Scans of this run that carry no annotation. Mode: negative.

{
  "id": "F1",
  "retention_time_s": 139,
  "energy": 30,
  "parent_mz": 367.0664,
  "productMz": [137.024],
  "int": [1.00]
}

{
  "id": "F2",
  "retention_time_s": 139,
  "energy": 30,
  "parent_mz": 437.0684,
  "productMz": [161.023,179.035,201.015,207.051,391.067],
  "int": [0.11,0.23,0.37,0.18,1.00]
}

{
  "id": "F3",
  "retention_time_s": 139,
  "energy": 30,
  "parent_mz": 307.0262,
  "productMz": [119.050],
  "int": [1.00]
}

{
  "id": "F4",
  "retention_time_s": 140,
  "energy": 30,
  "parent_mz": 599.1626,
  "productMz": [137.024,438.463],
  "int": [1.00,0.15]
}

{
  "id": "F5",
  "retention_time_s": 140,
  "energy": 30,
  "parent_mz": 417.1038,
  "productMz": [152.010],
  "int": [1.00]
}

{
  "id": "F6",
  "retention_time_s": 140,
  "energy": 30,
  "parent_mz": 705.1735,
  "productMz": [229.016,513.108],
  "int": [0.33,1.00]
}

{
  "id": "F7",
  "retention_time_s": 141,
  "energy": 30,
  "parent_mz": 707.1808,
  "productMz": [573.724,707.184],
  "int": [0.38,1.00]
}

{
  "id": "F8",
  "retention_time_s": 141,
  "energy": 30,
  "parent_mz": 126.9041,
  "productMz": [126.904],
  "int": [1.00]
}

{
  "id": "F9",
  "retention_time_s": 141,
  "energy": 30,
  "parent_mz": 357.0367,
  "productMz": [137.023],
  "int": [1.00]
}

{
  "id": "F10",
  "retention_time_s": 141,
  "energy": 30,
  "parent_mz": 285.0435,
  "productMz": [119.050,120.996],
  "int": [1.00,0.25]
}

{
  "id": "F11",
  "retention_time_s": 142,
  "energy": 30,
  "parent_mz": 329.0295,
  "productMz": [109.029,153.019,162.918],
  "int": [0.54,1.00,0.14]
}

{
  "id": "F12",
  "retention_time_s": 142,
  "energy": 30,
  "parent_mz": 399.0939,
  "productMz": [135.045],
  "int": [1.00]
}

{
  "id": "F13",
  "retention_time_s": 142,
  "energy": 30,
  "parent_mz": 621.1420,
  "productMz": [137.023],
  "int": [1.00]
}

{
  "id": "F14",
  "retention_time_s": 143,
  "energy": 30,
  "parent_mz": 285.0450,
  "productMz": [119.050],
  "int": [1.00]
}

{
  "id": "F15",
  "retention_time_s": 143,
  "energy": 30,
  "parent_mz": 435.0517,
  "productMz": [137.024],
  "int": [1.00]
}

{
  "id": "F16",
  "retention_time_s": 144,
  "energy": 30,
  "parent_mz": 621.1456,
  "productMz": [137.023,299.081],
  "int": [1.00,0.82]
}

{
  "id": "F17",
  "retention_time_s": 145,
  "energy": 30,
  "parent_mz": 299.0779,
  "productMz": [137.024],
  "int": [1.00]
}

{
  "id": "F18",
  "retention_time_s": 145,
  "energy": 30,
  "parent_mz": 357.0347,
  "productMz": [120.837,137.024],
  "int": [0.15,1.00]
}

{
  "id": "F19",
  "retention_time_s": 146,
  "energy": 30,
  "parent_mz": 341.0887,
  "productMz": [135.045],
  "int": [1.00]
}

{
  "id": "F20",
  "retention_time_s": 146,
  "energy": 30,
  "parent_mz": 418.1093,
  "productMz": [152.009,242.075,384.791],
  "int": [0.61,1.00,0.56]
}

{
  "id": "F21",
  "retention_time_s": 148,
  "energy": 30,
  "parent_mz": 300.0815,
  "productMz": [137.023,138.029],
  "int": [1.00,0.49]
}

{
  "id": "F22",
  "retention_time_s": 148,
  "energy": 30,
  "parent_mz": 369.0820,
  "productMz": [207.051],
  "int": [1.00]
}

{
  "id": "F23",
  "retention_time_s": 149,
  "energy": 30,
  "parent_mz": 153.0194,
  "productMz": [109.030],
  "int": [1.00]
}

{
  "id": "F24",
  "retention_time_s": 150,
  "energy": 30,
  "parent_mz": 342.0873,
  "productMz": [135.045],
  "int": [1.00]
}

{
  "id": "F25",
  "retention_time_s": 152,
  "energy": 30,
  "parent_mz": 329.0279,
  "productMz": [109.029,135.009,153.019],
  "int": [0.60,0.44,1.00]
}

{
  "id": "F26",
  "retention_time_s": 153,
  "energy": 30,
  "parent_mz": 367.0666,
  "productMz": [137.024],
  "int": [1.00]
}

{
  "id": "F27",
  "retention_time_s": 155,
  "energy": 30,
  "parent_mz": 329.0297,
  "productMz": [109.029,135.008,153.019],
  "int": [0.80,0.22,1.00]
}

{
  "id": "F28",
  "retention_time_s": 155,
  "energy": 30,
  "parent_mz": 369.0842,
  "productMz": [207.050],
  "int": [1.00]
}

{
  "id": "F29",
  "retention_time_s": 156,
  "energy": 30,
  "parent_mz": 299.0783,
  "productMz": [137.023],
  "int": [1.00]
}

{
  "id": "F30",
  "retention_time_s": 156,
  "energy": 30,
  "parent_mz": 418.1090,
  "productMz": [153.015],
  "int": [1.00]
}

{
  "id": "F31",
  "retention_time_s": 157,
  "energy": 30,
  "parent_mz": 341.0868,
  "productMz": [135.045,161.023],
  "int": [1.00,0.63]
}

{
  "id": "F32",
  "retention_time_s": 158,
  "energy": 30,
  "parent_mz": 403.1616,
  "productMz": [161.097],
  "int": [1.00]
}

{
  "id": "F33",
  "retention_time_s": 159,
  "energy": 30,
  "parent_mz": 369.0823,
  "productMz": [207.050],
  "int": [1.00]
}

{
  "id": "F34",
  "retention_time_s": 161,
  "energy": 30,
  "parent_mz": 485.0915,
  "productMz": [307.037,417.102],
  "int": [0.41,1.00]
}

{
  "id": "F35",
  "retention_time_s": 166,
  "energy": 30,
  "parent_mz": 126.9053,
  "productMz": [126.905],
  "int": [1.00]
}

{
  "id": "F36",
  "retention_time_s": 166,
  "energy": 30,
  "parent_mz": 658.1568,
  "productMz": [191.056],
  "int": [1.00]
}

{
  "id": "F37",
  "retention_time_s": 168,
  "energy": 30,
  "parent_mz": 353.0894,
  "productMz": [191.057],
  "int": [1.00]
}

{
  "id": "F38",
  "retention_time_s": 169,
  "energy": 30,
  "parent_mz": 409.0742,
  "productMz": [135.044,179.033,201.017],
  "int": [0.20,0.37,1.00]
}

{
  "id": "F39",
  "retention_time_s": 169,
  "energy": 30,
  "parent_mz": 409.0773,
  "productMz": [179.035,201.016],
  "int": [0.46,1.00]
}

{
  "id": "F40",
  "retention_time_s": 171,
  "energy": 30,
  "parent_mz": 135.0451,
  "productMz": [134.372],
  "int": [1.00]
}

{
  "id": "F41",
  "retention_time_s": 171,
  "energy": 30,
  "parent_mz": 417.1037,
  "productMz": [152.012],
  "int": [1.00]
}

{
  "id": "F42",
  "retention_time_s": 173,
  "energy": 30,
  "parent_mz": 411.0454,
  "productMz": [191.055,201.018,375.071],
  "int": [1.00,0.59,0.69]
}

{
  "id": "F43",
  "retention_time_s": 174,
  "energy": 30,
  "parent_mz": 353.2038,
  "productMz": [111.045,127.040,133.030,135.045,161.024,171.029,173.046,179.036,191.056,191.129,191.145],
  "int": [0.02,0.03,0.02,0.05,0.02,0.01,0.04,0.01,1.00,0.02,0.04]
}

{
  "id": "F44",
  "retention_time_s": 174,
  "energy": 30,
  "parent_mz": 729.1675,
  "productMz": [375.069],
  "int": [1.00]
}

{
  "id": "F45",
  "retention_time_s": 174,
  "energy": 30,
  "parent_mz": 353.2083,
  "productMz": [111.045,127.039,133.028,135.045,171.031,173.045,179.035,191.056,191.138,191.149,191.159],
  "int": [0.02,0.03,0.01,0.05,0.01,0.04,0.01,1.00,0.03,0.01,0.01]
}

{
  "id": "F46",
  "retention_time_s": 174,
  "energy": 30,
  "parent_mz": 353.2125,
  "productMz": [109.029,111.045,127.039,135.045,161.024,173.045,179.035,191.056,191.130,191.149],
  "int": [0.01,0.02,0.04,0.04,0.02,0.04,0.02,1.00,0.02,0.02]
}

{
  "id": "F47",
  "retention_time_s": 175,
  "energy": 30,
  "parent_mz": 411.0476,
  "productMz": [135.044,179.036,191.056,203.032,263.044,375.070],
  "int": [0.33,0.38,0.61,0.15,0.18,1.00]
}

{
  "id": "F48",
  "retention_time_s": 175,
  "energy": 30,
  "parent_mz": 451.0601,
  "productMz": [191.055],
  "int": [1.00]
}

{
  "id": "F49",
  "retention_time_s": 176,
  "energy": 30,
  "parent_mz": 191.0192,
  "productMz": [108.020,109.029],
  "int": [1.00,0.97]
}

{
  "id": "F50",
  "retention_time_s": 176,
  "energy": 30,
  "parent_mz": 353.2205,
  "productMz": [109.029,111.045,127.040,135.045,161.024,171.030,173.045,179.035,191.056,191.139,191.152],
  "int": [0.01,0.01,0.03,0.06,0.02,0.01,0.05,0.02,1.00,0.01,0.02]
}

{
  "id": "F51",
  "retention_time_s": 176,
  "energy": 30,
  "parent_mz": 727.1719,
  "productMz": [179.038,191.056,353.088],
  "int": [0.08,1.00,0.43]
}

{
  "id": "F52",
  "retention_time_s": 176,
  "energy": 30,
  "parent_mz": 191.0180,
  "productMz": [109.029],
  "int": [1.00]
}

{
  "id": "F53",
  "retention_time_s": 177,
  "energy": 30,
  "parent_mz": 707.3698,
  "productMz": [173.045,179.034,191.056,191.134,191.150,353.088],
  "int": [0.07,0.05,1.00,0.03,0.01,0.31]
}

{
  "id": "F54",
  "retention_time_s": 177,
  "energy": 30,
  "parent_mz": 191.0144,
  "productMz": [108.020,109.030],
  "int": [0.86,1.00]
}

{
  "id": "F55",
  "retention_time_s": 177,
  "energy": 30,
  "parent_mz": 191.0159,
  "productMz": [108.023],
  "int": [1.00]
}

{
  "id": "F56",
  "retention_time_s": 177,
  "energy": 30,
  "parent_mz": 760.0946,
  "productMz": [407.007,408.013,553.067,598.069,760.097],
  "int": [0.88,0.96,0.74,0.94,1.00]
}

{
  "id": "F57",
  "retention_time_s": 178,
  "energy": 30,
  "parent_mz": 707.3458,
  "productMz": [173.045,179.035,191.056,191.140,191.152,353.088],
  "int": [0.08,0.06,1.00,0.02,0.02,0.34]
}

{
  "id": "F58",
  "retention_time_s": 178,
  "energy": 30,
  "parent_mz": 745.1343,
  "productMz": [191.056,391.017,391.045],
  "int": [0.14,0.04,1.00]
}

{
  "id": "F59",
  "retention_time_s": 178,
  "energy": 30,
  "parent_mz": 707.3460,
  "productMz": [173.045,179.035,191.056,191.139,191.153,353.088,353.205],
  "int": [0.08,0.06,1.00,0.01,0.02,0.34,0.02]
}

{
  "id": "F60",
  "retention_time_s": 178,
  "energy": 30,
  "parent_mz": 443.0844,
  "productMz": [191.055,375.070],
  "int": [1.00,0.34]
}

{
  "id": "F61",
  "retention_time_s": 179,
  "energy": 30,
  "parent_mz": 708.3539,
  "productMz": [135.045,173.046,174.047,179.035,180.038,191.056,191.133,191.148,191.158,192.059,192.125,353.088,354.091],
  "int": [0.02,0.11,0.02,0.07,0.02,1.00,0.03,0.01,0.01,0.27,0.01,0.19,0.20]
}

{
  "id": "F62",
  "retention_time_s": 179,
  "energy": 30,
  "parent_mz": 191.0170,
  "productMz": [108.021,109.028,127.040],
  "int": [1.00,0.74,0.73]
}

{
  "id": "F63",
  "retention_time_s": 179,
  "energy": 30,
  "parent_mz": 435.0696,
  "productMz": [191.055],
  "int": [1.00]
}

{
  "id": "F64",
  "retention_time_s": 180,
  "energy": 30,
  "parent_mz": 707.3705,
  "productMz": [173.045,179.034,191.056,191.138,191.152,353.088,353.201],
  "int": [0.09,0.06,1.00,0.01,0.02,0.32,0.01]
}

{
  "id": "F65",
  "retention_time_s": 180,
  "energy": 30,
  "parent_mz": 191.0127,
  "productMz": [109.029],
  "int": [1.00]
}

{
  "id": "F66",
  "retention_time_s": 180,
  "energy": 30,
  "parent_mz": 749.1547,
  "productMz": [375.070],
  "int": [1.00]
}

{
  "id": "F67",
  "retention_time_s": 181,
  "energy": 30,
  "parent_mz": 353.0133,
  "productMz": [111.045,127.040,135.045,161.024,171.030,173.045,179.035,191.056,191.154],
  "int": [0.01,0.04,0.08,0.02,0.01,0.06,0.03,1.00,0.02]
}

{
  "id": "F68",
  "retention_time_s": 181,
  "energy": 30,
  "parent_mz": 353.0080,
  "productMz": [111.045,127.039,135.045,161.024,171.030,173.045,179.035,191.056,191.153],
  "int": [0.02,0.04,0.07,0.02,0.01,0.05,0.02,1.00,0.02]
}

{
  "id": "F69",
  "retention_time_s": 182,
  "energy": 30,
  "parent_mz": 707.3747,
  "productMz": [135.045,173.045,179.035,191.056,191.138,191.152,353.088,353.211],
  "int": [0.01,0.09,0.06,1.00,0.02,0.02,0.33,0.01]
}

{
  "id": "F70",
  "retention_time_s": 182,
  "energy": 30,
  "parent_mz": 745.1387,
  "productMz": [185.059,191.056,375.071,391.043],
  "int": [0.05,0.17,0.13,1.00]
}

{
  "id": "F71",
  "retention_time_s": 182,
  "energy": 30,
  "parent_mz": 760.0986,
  "productMz": [128.161,180.213,406.003,407.009,408.016,425.014,553.067,598.062,760.099],
  "int": [0.10,0.15,0.14,0.55,0.39,0.16,0.46,1.00,0.54]
}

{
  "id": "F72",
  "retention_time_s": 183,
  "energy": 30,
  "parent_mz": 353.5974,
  "productMz": [111.045,127.039,128.042,135.043,136.049,137.024,162.028,173.044,174.048,180.036,191.056,191.126,192.060,192.144],
  "int": [0.02,0.06,0.02,0.07,0.07,0.03,0.03,0.07,0.06,0.04,1.00,0.04,0.69,0.03]
}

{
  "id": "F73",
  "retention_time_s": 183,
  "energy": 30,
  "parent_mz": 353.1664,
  "productMz": [109.029,111.045,127.040,135.045,161.024,171.029,173.045,179.035,191.056,191.157],
  "int": [0.01,0.01,0.04,0.08,0.02,0.01,0.06,0.03,1.00,0.02]
}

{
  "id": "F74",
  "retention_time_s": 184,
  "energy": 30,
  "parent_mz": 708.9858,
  "productMz": [135.044,173.045,174.051,175.051,179.034,180.039,181.042,191.056,191.135,192.059,193.060,353.087,354.091,355.092],
  "int": [0.02,0.09,0.02,0.02,0.07,0.03,0.02,1.00,0.03,0.42,0.24,0.22,0.22,0.20]
}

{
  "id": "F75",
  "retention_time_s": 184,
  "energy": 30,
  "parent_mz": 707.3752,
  "productMz": [135.045,161.024,173.045,179.035,191.056,191.139,191.153,353.088,353.204],
  "int": [0.01,0.01,0.08,0.06,1.00,0.01,0.02,0.31,0.02]
}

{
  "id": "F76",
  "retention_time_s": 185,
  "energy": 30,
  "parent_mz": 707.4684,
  "productMz": [161.024,173.045,179.035,191.056,191.139,191.153,353.088],
  "int": [0.01,0.09,0.06,1.00,0.01,0.02,0.32]
}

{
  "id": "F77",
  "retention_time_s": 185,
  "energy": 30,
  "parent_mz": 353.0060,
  "productMz": [111.045,127.040,135.045,161.024,171.030,173.045,179.035,191.056,191.156],
  "int": [0.02,0.04,0.08,0.02,0.01,0.05,0.03,1.00,0.02]
}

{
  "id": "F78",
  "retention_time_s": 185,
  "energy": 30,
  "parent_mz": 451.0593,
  "productMz": [135.047,173.046,191.056,191.646],
  "int": [0.06,0.10,1.00,0.04]
}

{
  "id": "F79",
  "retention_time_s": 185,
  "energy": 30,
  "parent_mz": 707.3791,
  "productMz": [161.025,173.045,179.035,191.056,191.139,191.153,353.088],
  "int": [0.01,0.09,0.06,1.00,0.01,0.02,0.31]
}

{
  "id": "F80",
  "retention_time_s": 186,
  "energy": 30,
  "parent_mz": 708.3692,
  "productMz": [173.046,174.049,179.035,180.037,191.056,191.137,191.152,192.059,353.088,354.091],
  "int": [0.08,0.03,0.05,0.02,1.00,0.03,0.02,0.31,0.19,0.18]
}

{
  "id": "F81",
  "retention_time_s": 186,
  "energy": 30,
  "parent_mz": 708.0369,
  "productMz": [173.045,174.049,179.035,180.038,191.056,191.140,191.149,192.060,353.088,353.206,354.092],
  "int": [0.09,0.03,0.05,0.02,1.00,0.02,0.02,0.27,0.24,0.01,0.24]
}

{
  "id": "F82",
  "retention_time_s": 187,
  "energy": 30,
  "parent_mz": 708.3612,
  "productMz": [173.045,174.048,179.035,180.038,191.056,191.140,191.149,192.059,353.088,354.092],
  "int": [0.09,0.02,0.06,0.03,1.00,0.03,0.03,0.28,0.18,0.20]
}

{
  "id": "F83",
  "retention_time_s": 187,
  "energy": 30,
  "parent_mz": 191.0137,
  "productMz": [108.022,109.029,127.043],
  "int": [1.00,0.91,0.54]
}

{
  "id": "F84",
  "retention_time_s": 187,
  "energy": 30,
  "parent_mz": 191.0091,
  "productMz": [108.021,109.029,111.044,127.038],
  "int": [0.71,1.00,0.61,0.65]
}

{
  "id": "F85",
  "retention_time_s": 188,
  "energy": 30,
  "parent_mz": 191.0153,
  "productMz": [108.022,109.029,127.041],
  "int": [0.63,1.00,0.43]
}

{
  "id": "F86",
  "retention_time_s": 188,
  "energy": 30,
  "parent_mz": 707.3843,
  "productMz": [135.045,173.045,179.035,191.056,191.155,353.088,353.207],
  "int": [0.01,0.09,0.06,1.00,0.02,0.32,0.02]
}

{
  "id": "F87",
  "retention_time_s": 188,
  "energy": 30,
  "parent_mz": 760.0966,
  "productMz": [191.059,250.962,275.976,362.011,364.024,405.995,407.007,408.014,500.494,552.060,553.064,553.533,598.065,760.094],
  "int": [0.11,0.08,0.12,0.21,0.14,0.18,0.94,0.68,0.08,0.13,0.42,0.08,1.00,0.57]
}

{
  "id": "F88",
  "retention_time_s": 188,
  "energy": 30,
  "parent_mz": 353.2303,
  "productMz": [111.045,127.039,135.045,161.024,173.045,179.035,191.056,191.157],
  "int": [0.01,0.04,0.08,0.02,0.06,0.03,1.00,0.02]
}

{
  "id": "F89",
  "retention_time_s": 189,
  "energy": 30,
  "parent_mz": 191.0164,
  "productMz": [108.021,109.029,127.039],
  "int": [0.28,1.00,0.46]
}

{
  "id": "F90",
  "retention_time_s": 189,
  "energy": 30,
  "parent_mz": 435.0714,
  "productMz": [191.056],
  "int": [1.00]
}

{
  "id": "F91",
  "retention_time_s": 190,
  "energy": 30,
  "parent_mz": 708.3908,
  "productMz": [135.045,161.023,173.045,174.049,179.035,180.038,191.056,191.135,191.150,192.059,353.088,354.092],
  "int": [0.01,0.01,0.08,0.02,0.07,0.03,1.00,0.03,0.02,0.28,0.20,0.19]
}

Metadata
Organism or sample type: Ipomoea batatas
Instrument: Shimadzu LCMS-9030
Extract: 80% methanol
Material: leaves
Method: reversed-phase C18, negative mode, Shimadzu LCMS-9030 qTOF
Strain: Blesbok
Run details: sample source: leaves Biological Replication; chromatography: Reversed phase; Shim pack Velox C18 (100 x 2.1 mm, 2.7 um)
Study: Metabolomic profiles of sweet potato (Ipomoea batatas) cultivars: Insights into biochemical differences
Accession: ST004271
